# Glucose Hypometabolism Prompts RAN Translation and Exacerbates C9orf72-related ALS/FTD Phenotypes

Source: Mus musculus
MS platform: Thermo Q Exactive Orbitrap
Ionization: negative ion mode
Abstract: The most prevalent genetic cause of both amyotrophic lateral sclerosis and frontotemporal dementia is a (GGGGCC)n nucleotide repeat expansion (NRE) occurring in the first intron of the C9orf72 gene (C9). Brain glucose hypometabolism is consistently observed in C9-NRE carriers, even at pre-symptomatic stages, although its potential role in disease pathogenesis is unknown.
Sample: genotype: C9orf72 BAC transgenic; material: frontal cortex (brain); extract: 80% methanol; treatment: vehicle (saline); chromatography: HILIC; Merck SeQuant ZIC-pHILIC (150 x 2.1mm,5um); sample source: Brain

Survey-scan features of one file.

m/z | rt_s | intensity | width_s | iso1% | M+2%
107.036 | 315 | 1.0e5 | 18 | - | -
349.096 | 315 | 9.5e4 | 15 | - | -
559.182 | 315 | 7.1e4 | 15 | 18 | -
807.272 | 315 | 6.6e4 | 18 | - | -
424.089 | 315 | 5.7e4 | 22 | - | -
197.057 | 315 | 4.8e4 | 18 | - | -
313.090 | 315 | 4.4e4 | 17 | - | -
331.089 | 315 | 3.9e4 | 14 | - | -
305.060 | 315 | 3.1e4 | 10 | - | -
156.991 | 316 | 3.2e5 | 277 | - | -
326.267 | 316 | 2.0e5 | 18 | 14 | -
305.023 | 316 | 6.9e4 | 29 | - | -
309.096 | 316 | 6.1e4 | 17 | - | -
504.221 | 316 | 4.5e4 | 12 | - | -
231.135 | 316 | 4.0e4 | 12 | - | -
118.969 | 316 | 3.4e4 | 29 | - | -
158.989 | 316 | 3.3e4 | 72 | - | -
431.099 | 316 | 2.9e4 | 19 | - | -
201.077 | 316 | 2.9e4 | 18 | - | -
134.088 | 317 | 1.1e5 | 13 | - | -
384.152 | 317 | 5.0e4 | 8 | - | -
149.024 | 317 | 5.0e4 | 159 | - | -
332.061 | 317 | 4.2e4 | 11 | - | -
356.121 | 317 | 4.0e4 | 15 | - | -
170.082 | 317 | 3.7e4 | 137 | - | -
119.030 | 317 | 3.3e4 | 7 | - | -
121.004 | 317 | 2.8e4 | 39 | - | -
394.033 | 317 | 2.6e4 | 6 | - | -
637.159 | 318 | 3.5e5 | 20 | - | -
408.113 | 318 | 3.2e5 | 22 | - | -
330.089 | 318 | 2.6e5 | 20 | - | -
134.007 | 318 | 1.0e5 | 20 | - | -
636.163 | 318 | 1.0e5 | 17 | - | -
352.106 | 318 | 9.1e4 | 25 | - | -
436.195 | 318 | 5.3e4 | 19 | - | -
139.007 | 318 | 5.1e4 | 13 | - | -
136.054 | 318 | 4.8e4 | 8 | - | -
441.224 | 318 | 3.9e4 | 18 | - | -
452.078 | 318 | 3.1e4 | 4 | - | -
292.085 | 318 | 3.0e4 | 14 | - | -
310.031 | 318 | 3.0e4 | 8 | - | -
166.014 | 318 | 2.6e4 | 13 | - | -
326.958 | 318 | 2.6e4 | 8 | - | -
237.124 | 319 | 1.1e5 | 43 | - | -
490.117 | 319 | 5.9e4 | 30 | - | -
263.012 | 319 | 4.4e4 | 35 | - | -
271.105 | 319 | 4.4e4 | 17 | - | -
816.255 | 319 | 3.1e4 | 20 | - | -
364.106 | 319 | 2.8e4 | 25 | - | -
169.050 | 319 | 2.8e4 | 19 | - | -
247.118 | 319 | 2.5e4 | 12 | - | -
223.020 | 321 | 2.2e5 | 34 | - | -
299.006 | 321 | 1.3e5 | 34 | - | -
170.997 | 321 | 1.0e5 | 28 | - | -
719.164 | 321 | 4.2e4 | 12 | - | -
238.108 | 321 | 4.1e4 | 16 | - | -
466.102 | 321 | 3.9e4 | 10 | - | -
167.035 | 321 | 3.4e4 | 14 | - | -
236.060 | 321 | 2.4e4 | 10 | - | -
392.138 | 322 | 3.3e5 | 10 | 15 | -
134.053 | 322 | 1.3e5 | 11 | - | -
391.142 | 322 | 9.0e4 | 10 | - | -
294.993 | 322 | 3.8e4 | 16 | - | -
202.072 | 322 | 2.7e4 | 37 | - | -
134.056 | 322 | 2.5e4 | 12 | - | -
163.015 | 322 | 2.4e4 | 104 | - | -
109.029 | 322 | 2.4e4 | 153 | - | -
262.955 | 322 | 2.4e4 | 34 | - | -
137.967 | 322 | 2.2e4 | 7 | - | -
284.125 | 322 | 2.2e4 | 9 | - | -
345.015 | 322 | 2.2e4 | 28 | - | -
170.024 | 323 | 2.1e5 | 11 | 7 | 31
401.144 | 323 | 7.0e4 | 13 | - | -
83.025 | 323 | 5.9e4 | 259 | - | -
227.092 | 323 | 2.5e4 | 28 | - | -
157.014 | 323 | 2.5e4 | 10 | - | -
235.034 | 323 | 2.3e4 | 52 | - | -
388.073 | 323 | 2.2e4 | 21 | - | -
232.028 | 324 | 7.3e4 | 12 | - | -
150.020 | 324 | 2.9e4 | 152 | - | -
119.000 | 324 | 2.3e4 | 19 | - | -
180.030 | 324 | 2.3e4 | 47 | - | -
124.991 | 325 | 1.6e5 | 11 | - | -
392.089 | 325 | 3.2e4 | 11 | - | -
238.994 | 325 | 3.0e4 | 16 | - | -
466.051 | 325 | 2.7e4 | 17 | - | -
139.040 | 325 | 2.6e4 | 14 | - | -
229.039 | 325 | 2.2e4 | 7 | - | -
197.043 | 327 | 1.8e5 | 14 | - | -
111.056 | 327 | 4.1e4 | 12 | - | -
227.140 | 327 | 2.2e4 | 16 | - | -
170.833 | 328 | 6.0e4 | 11 | - | -
448.041 | 328 | 3.9e4 | 16 | - | -
381.009 | 328 | 3.4e4 | 32 | - | -
121.041 | 328 | 2.6e4 | 50 | - | -
246.981 | 329 | 6.5e4 | 38 | - | -
218.049 | 329 | 3.7e4 | 11 | - | -
219.175 | 332 | 1.0e5 | 5 | - | -
250.145 | 332 | 5.7e4 | 111 | - | -
100.986 | 332 | 4.4e4 | 32 | - | -
192.103 | 332 | 2.2e4 | 22 | - | -
175.097 | 333 | 2.7e4 | 17 | - | -
372.098 | 333 | 2.4e4 | 14 | - | -
143.991 | 333 | 2.2e4 | 33 | - | -
141.023 | 334 | 2.4e4 | 45 | - | -
256.996 | 336 | 2.2e4 | 34 | - | -
131.035 | 337 | 3.3e5 | 25 | 6 | -
186.113 | 337 | 4.5e4 | 12 | - | -
112.055 | 337 | 3.3e4 | 16 | - | -
127.897 | 338 | 2.6e4 | 30 | - | -
128.030 | 338 | 2.2e4 | 22 | - | -
181.009 | 339 | 8.2e4 | 29 | - | -
113.049 | 339 | 7.0e4 | 13 | - | -
183.006 | 339 | 2.6e4 | 17 | - | -
146.028 | 341 | 1.2e5 | 14 | - | -
340.924 | 341 | 2.8e4 | 22 | - | -
283.029 | 341 | 2.7e4 | 32 | - | -
174.023 | 342 | 1.8e5 | 14 | - | -
264.145 | 342 | 3.3e4 | 17 | - | -
142.996 | 342 | 2.8e4 | 38 | - | -
112.020 | 342 | 2.6e4 | 13 | - | -
176.039 | 343 | 1.9e5 | 13 | - | -
130.033 | 343 | 2.5e4 | 12 | - | -
256.026 | 343 | 2.2e4 | 12 | - | -
127.040 | 347 | 1.1e5 | 28 | 12 | -
110.036 | 347 | 3.2e4 | 151 | - | -
251.078 | 349 | 3.3e4 | 15 | - | -
429.050 | 350 | 4.1e4 | 20 | - | -
118.918 | 351 | 2.6e5 | 13 | - | -
105.019 | 351 | 9.5e4 | 143 | - | -
418.093 | 351 | 6.6e4 | 12 | - | -
141.011 | 351 | 2.4e4 | 58 | - | -
362.988 | 352 | 3.5e4 | 11 | - | -
227.104 | 354 | 2.4e4 | 11 | - | -
483.054 | 354 | 2.4e4 | 18 | - | -
116.928 | 355 | 1.0e5 | 17 | - | -
341.039 | 355 | 5.9e4 | 17 | - | -
243.160 | 355 | 4.7e4 | 18 | - | -
269.059 | 355 | 4.5e4 | 10 | - | -
489.072 | 355 | 2.3e4 | 18 | - | -
509.113 | 356 | 1.1e5 | 11 | 27 | -
174.829 | 356 | 6.4e4 | 14 | - | -
347.047 | 356 | 6.4e4 | 18 | - | -
401.051 | 356 | 4.1e4 | 14 | - | -
208.065 | 356 | 3.6e4 | 11 | - | -
454.150 | 356 | 3.5e4 | 17 | - | -
279.055 | 356 | 3.2e4 | 11 | - | -
280.036 | 356 | 2.6e4 | 10 | - | -
518.144 | 356 | 2.2e4 | 15 | - | -
494.121 | 357 | 1.6e5 | 10 | - | -
407.068 | 357 | 1.4e5 | 18 | 18 | -
244.059 | 357 | 1.1e5 | 13 | - | -
147.066 | 357 | 8.1e4 | 17 | - | -
591.117 | 357 | 7.1e4 | 13 | 23 | -
452.134 | 357 | 6.5e4 | 10 | - | -
147.946 | 357 | 5.4e4 | 47 | - | -
360.998 | 357 | 4.6e4 | 14 | - | -
531.096 | 357 | 3.9e4 | 11 | - | -
301.021 | 357 | 3.7e4 | 14 | - | -
525.087 | 357 | 3.2e4 | 11 | - | -
145.087 | 357 | 2.8e4 | 17 | - | -
149.945 | 357 | 2.7e4 | 29 | - | -
176.826 | 357 | 2.6e4 | 13 | - | -
481.194 | 357 | 2.3e4 | 15 | - | -
170.833 | 359 | 3.1e5 | 14 | 8 | 54
168.836 | 359 | 2.1e5 | 13 | - | -
200.056 | 359 | 1.2e5 | 14 | - | -
152.035 | 359 | 7.9e4 | 33 | - | -
435.089 | 359 | 3.6e4 | 15 | - | -
342.987 | 359 | 2.8e4 | 14 | - | -
443.075 | 359 | 2.7e4 | 13 | - | -
123.902 | 360 | 1.6e5 | 51 | - | -
125.900 | 360 | 6.0e4 | 11 | - | -
343.095 | 360 | 3.2e4 | 13 | - | -
187.109 | 360 | 3.0e4 | 24 | - | -
413.168 | 360 | 2.4e4 | 19 | - | -
423.043 | 360 | 2.3e4 | 19 | - | -
119.976 | 360 | 2.2e4 | 14 | - | -
128.038 | 361 | 3.8e4 | 9 | - | -
385.086 | 361 | 3.7e4 | 15 | - | -
242.966 | 361 | 3.5e4 | 52 | - | -
243.165 | 361 | 3.5e4 | 9 | - | -
289.067 | 361 | 3.1e4 | 14 | - | -
132.868 | 363 | 2.9e4 | 14 | - | -
172.061 | 363 | 2.4e4 | 119 | - | -
378.061 | 364 | 3.3e5 | 11 | 13 | 4
195.087 | 364 | 3.0e4 | 14 | - | -
180.034 | 364 | 2.5e4 | 11 | - | -
332.128 | 365 | 4.3e4 | 14 | - | -
305.099 | 365 | 4.0e4 | 14 | - | -
397.055 | 365 | 3.8e4 | 11 | - | -
381.105 | 365 | 2.6e4 | 11 | - | -
191.073 | 366 | 1.2e5 | 10 | - | -
245.078 | 366 | 7.9e4 | 14 | - | -
401.082 | 366 | 6.3e4 | 10 | - | -
483.086 | 366 | 5.3e4 | 9 | - | -
190.077 | 368 | 3.5e4 | 10 | - | -
144.066 | 369 | 1.6e5 | 34 | - | -
138.056 | 369 | 4.8e4 | 19 | - | -
152.986 | 370 | 1.2e5 | 12 | - | -
220.009 | 370 | 1.1e5 | 14 | - | -
145.025 | 370 | 2.6e4 | 15 | - | -
397.036 | 371 | 4.9e4 | 19 | - | -
293.021 | 373 | 9.1e4 | 16 | - | -
192.990 | 373 | 8.8e4 | 18 | - | -
346.119 | 373 | 5.7e4 | 15 | - | -
202.053 | 373 | 3.3e4 | 10 | - | -
402.128 | 373 | 2.7e4 | 16 | - | -
223.964 | 373 | 2.7e4 | 7 | - | -
181.062 | 373 | 2.3e4 | 139 | - | -
239.140 | 374 | 4.4e4 | 122 | - | -
195.052 | 374 | 2.6e4 | 13 | - | -
204.088 | 374 | 2.5e4 | 9 | - | -
315.034 | 374 | 2.3e4 | 15 | - | -
527.058 | 374 | 2.2e4 | 9 | - | -
171.008 | 375 | 2.5e5 | 14 | 5 | 32
271.070 | 375 | 2.4e5 | 11 | 12 | -
309.026 | 375 | 1.7e5 | 14 | 9 | 8
451.072 | 375 | 8.2e4 | 11 | 23 | -
391.030 | 375 | 6.6e4 | 15 | - | -
251.004 | 375 | 3.8e4 | 11 | - | -
223.076 | 375 | 3.6e4 | 10 | - | -
198.027 | 375 | 3.2e4 | 9 | - | -
445.055 | 375 | 2.9e4 | 10 | - | -
412.970 | 375 | 2.9e4 | 11 | - | -
549.049 | 375 | 2.6e4 | 12 | - | -
609.092 | 375 | 2.5e4 | 9 | - | -
135.248 | 375 | 2.2e4 | 11 | - | -
351.010 | 375 | 2.2e4 | 11 | - | -
180.030 | 375 | 2.2e4 | 49 | - | -
191.083 | 376 | 3.5e5 | 13 | 11 | -
294.993 | 376 | 1.1e5 | 18 | - | -
217.119 | 376 | 8.5e4 | 11 | - | -
451.041 | 376 | 7.4e4 | 14 | - | -
369.038 | 376 | 7.2e4 | 12 | - | -
92.025 | 376 | 3.6e4 | 15 | - | -
293.997 | 376 | 3.3e4 | 16 | - | -
134.817 | 376 | 3.0e4 | 11 | - | -
316.982 | 376 | 3.0e4 | 11 | - | -
261.055 | 376 | 2.6e4 | 15 | - | -
194.987 | 376 | 2.4e4 | 18 | - | -
165.030 | 376 | 2.3e4 | 150 | - | -
533.075 | 378 | 7.1e4 | 15 | - | -
457.058 | 378 | 7.0e4 | 19 | 18 | -
148.906 | 378 | 5.6e4 | 6 | - | -
309.048 | 378 | 4.7e4 | 15 | - | -
135.021 | 378 | 3.9e4 | 11 | - | -
294.048 | 378 | 3.9e4 | 14 | - | -
277.043 | 378 | 3.0e4 | 15 | - | -
609.061 | 378 | 2.8e4 | 14 | - | -
139.007 | 378 | 2.8e4 | 20 | - | -
504.139 | 378 | 2.5e4 | 12 | - | -
302.143 | 378 | 2.3e4 | 10 | - | -
533.044 | 378 | 2.3e4 | 11 | - | -
212.002 | 379 | 1.1e5 | 13 | - | -
218.037 | 379 | 4.5e4 | 23 | - | -
359.046 | 379 | 3.0e4 | 19 | - | -
119.030 | 379 | 2.8e4 | 11 | - | -
183.006 | 379 | 2.6e4 | 14 | - | -
157.013 | 380 | 5.5e4 | 22 | - | -
276.931 | 380 | 4.0e4 | 37 | - | -
233.008 | 380 | 3.4e4 | 19 | - | -
299.037 | 381 | 2.5e5 | 23 | 10 | -
375.023 | 381 | 5.7e4 | 22 | - | -
198.954 | 381 | 2.6e4 | 15 | - | -
96.970 | 383 | 3.2e5 | 13 | - | -
98.967 | 383 | 1.2e5 | 13 | - | -
321.019 | 383 | 9.0e4 | 14 | - | -
315.011 | 383 | 2.9e4 | 23 | - | -
258.921 | 384 | 2.9e4 | 39 | - | -
170.833 | 385 | 8.8e4 | 9 | - | -
168.836 | 385 | 6.2e4 | 10 | - | -
172.830 | 385 | 4.4e4 | 10 | - | -
132.868 | 385 | 2.9e4 | 9 | - | -
178.880 | 387 | 2.7e4 | 16 | - | -
148.906 | 388 | 9.5e4 | 18 | - | -
128.040 | 389 | 2.3e4 | 19 | - | -
146.908 | 391 | 2.1e5 | 23 | - | -
220.028 | 391 | 6.0e4 | 13 | - | -
246.981 | 391 | 3.9e4 | 28 | - | -
115.015 | 391 | 3.4e4 | 38 | - | -
381.009 | 391 | 3.2e4 | 22 | - | -
322.092 | 391 | 2.9e4 | 12 | - | -
204.970 | 391 | 2.3e4 | 29 | - | -
193.072 | 392 | 4.7e4 | 14 | - | -
229.048 | 392 | 2.4e4 | 14 | - | -
187.109 | 393 | 4.3e4 | 13 | - | -
305.023 | 393 | 3.1e4 | 27 | - | -
164.063 | 393 | 3.1e4 | 15 | - | -
162.023 | 394 | 1.3e5 | 13 | - | -
159.030 | 394 | 5.6e4 | 20 | - | -
115.040 | 396 | 3.5e5 | 95 | 6 | -
181.009 | 396 | 6.1e4 | 32 | - | -
135.066 | 396 | 5.2e4 | 12 | - | -
128.038 | 396 | 4.6e4 | 8 | - | -
340.924 | 396 | 3.7e4 | 27 | - | -
213.017 | 396 | 3.5e4 | 13 | - | -
263.012 | 396 | 2.4e4 | 28 | - | -
246.075 | 397 | 2.2e5 | 13 | 10 | -
158.046 | 397 | 1.3e5 | 14 | - | -
147.045 | 397 | 1.1e5 | 13 | 11 | -
351.132 | 397 | 5.4e4 | 10 | 19 | -
352.105 | 397 | 3.2e4 | 31 | - | -
404.064 | 397 | 2.2e4 | 12 | - | -
356.099 | 398 | 4.5e4 | 17 | - | -
338.088 | 398 | 4.5e4 | 17 | - | -
164.986 | 398 | 3.5e4 | 14 | - | -
260.059 | 398 | 3.4e4 | 14 | - | -
195.087 | 398 | 2.5e4 | 14 | - | -
328.078 | 398 | 2.5e4 | 12 | - | -
204.064 | 398 | 2.4e4 | 13 | - | -
384.060 | 398 | 2.3e4 | 15 | - | -
223.020 | 400 | 9.9e4 | 32 | - | -
87.020 | 400 | 3.3e4 | 151 | - | -
119.039 | 401 | 4.2e4 | 94 | - | -
141.023 | 401 | 2.7e4 | 36 | - | -
128.040 | 401 | 2.4e4 | 55 | - | -
235.072 | 402 | 3.7e4 | 14 | - | -
283.028 | 402 | 2.4e4 | 33 | - | -
258.055 | 403 | 9.4e4 | 9 | - | -
338.037 | 403 | 4.5e4 | 15 | - | -
299.006 | 405 | 6.2e4 | 34 | - | -
344.132 | 405 | 6.1e4 | 13 | - | -
210.931 | 405 | 4.3e4 | 22 | - | -
179.035 | 405 | 3.9e4 | 163 | - | -
173.957 | 405 | 3.5e4 | 37 | - | -
201.088 | 405 | 2.5e4 | 11 | - | -
222.044 | 405 | 2.5e4 | 8 | - | -
158.118 | 406 | 2.6e5 | 11 | 8 | -
202.108 | 406 | 1.5e5 | 11 | - | -
262.129 | 406 | 1.0e5 | 11 | - | -
235.953 | 406 | 7.4e4 | 25 | - | -
130.081 | 406 | 6.0e4 | 9 | - | -
218.140 | 406 | 4.6e4 | 12 | - | -
125.900 | 406 | 3.5e4 | 18 | - | -
130.080 | 406 | 3.2e4 | 10 | - | -
222.077 | 406 | 2.7e4 | 14 | - | -
272.098 | 406 | 2.4e4 | 20 | - | -
208.934 | 407 | 1.1e5 | 24 | - | -
226.075 | 407 | 4.9e4 | 11 | - | -
170.833 | 407 | 4.4e4 | 17 | - | -
119.039 | 407 | 4.0e4 | 31 | - | -
304.104 | 407 | 3.4e4 | 10 | - | -
283.164 | 407 | 3.3e4 | 6 | - | -
103.004 | 407 | 2.8e4 | 23 | - | -
142.014 | 407 | 2.4e4 | 151 | - | -
200.002 | 407 | 2.4e4 | 12 | - | -
212.090 | 408 | 2.0e5 | 10 | 8 | -
170.079 | 408 | 2.2e4 | 9 | - | -
322.114 | 410 | 4.1e4 | 11 | - | -
130.126 | 411 | 5.3e4 | 15 | - | -
131.084 | 411 | 5.0e4 | 15 | - | -
194.906 | 412 | 2.2e5 | 16 | - | -
552.192 | 412 | 2.4e4 | 7 | - | -
174.955 | 412 | 2.3e4 | 37 | - | -
272.883 | 412 | 2.2e4 | 12 | - | -
325.107 | 413 | 7.5e4 | 14 | - | -
195.906 | 413 | 3.5e4 | 15 | - | -
470.189 | 413 | 2.3e4 | 10 | - | -
449.025 | 413 | 2.3e4 | 9 | - | -
128.030 | 413 | 2.3e4 | 47 | - | -
189.034 | 415 | 2.6e5 | 10 | - | -
431.079 | 415 | 1.1e5 | 12 | 15 | -
363.050 | 415 | 3.1e4 | 10 | - | -
141.022 | 415 | 2.5e4 | 23 | - | -
175.061 | 416 | 5.2e4 | 27 | - | -
215.104 | 416 | 5.2e4 | 10 | - | -
381.061 | 416 | 5.1e4 | 10 | - | -
219.087 | 416 | 2.3e4 | 12 | - | -
132.012 | 417 | 3.4e5 | 12 | - | -
176.093 | 417 | 2.7e5 | 11 | 9 | -
208.029 | 417 | 6.7e4 | 13 | - | -
384.152 | 417 | 5.2e4 | 10 | - | -
151.007 | 417 | 3.4e4 | 12 | - | -
324.039 | 417 | 3.3e4 | 16 | - | -
674.215 | 417 | 3.1e4 | 10 | - | -
457.115 | 417 | 2.7e4 | 7 | - | -
579.118 | 417 | 2.5e4 | 18 | - | -
165.055 | 417 | 2.4e4 | 38 | - | -
478.161 | 418 | 4.7e4 | 17 | - | -
652.233 | 418 | 3.7e4 | 8 | - | -
425.112 | 418 | 3.0e4 | 18 | - | -
140.072 | 418 | 2.2e4 | 75 | - | -
294.993 | 419 | 1.4e5 | 15 | - | -
180.033 | 419 | 1.1e5 | 12 | - | -
116.928 | 419 | 1.1e5 | 40 | - | -
543.140 | 419 | 7.0e4 | 13 | - | -
365.050 | 419 | 6.8e4 | 18 | - | -
467.086 | 419 | 3.8e4 | 9 | - | -
409.085 | 419 | 2.5e4 | 21 | - | -
218.013 | 419 | 2.2e4 | 12 | - | -
268.070 | 421 | 3.4e5 | 13 | - | -
293.998 | 421 | 3.9e4 | 10 | - | -
171.077 | 421 | 3.2e4 | 21 | - | -
920.313 | 421 | 3.0e4 | 6 | - | -
833.201 | 421 | 2.3e4 | 6 | - | -
803.235 | 422 | 2.5e5 | 10 | 41 | 14
571.131 | 422 | 3.9e4 | 13 | - | -
459.100 | 422 | 3.1e4 | 18 | - | -
138.031 | 422 | 2.4e4 | 95 | - | -
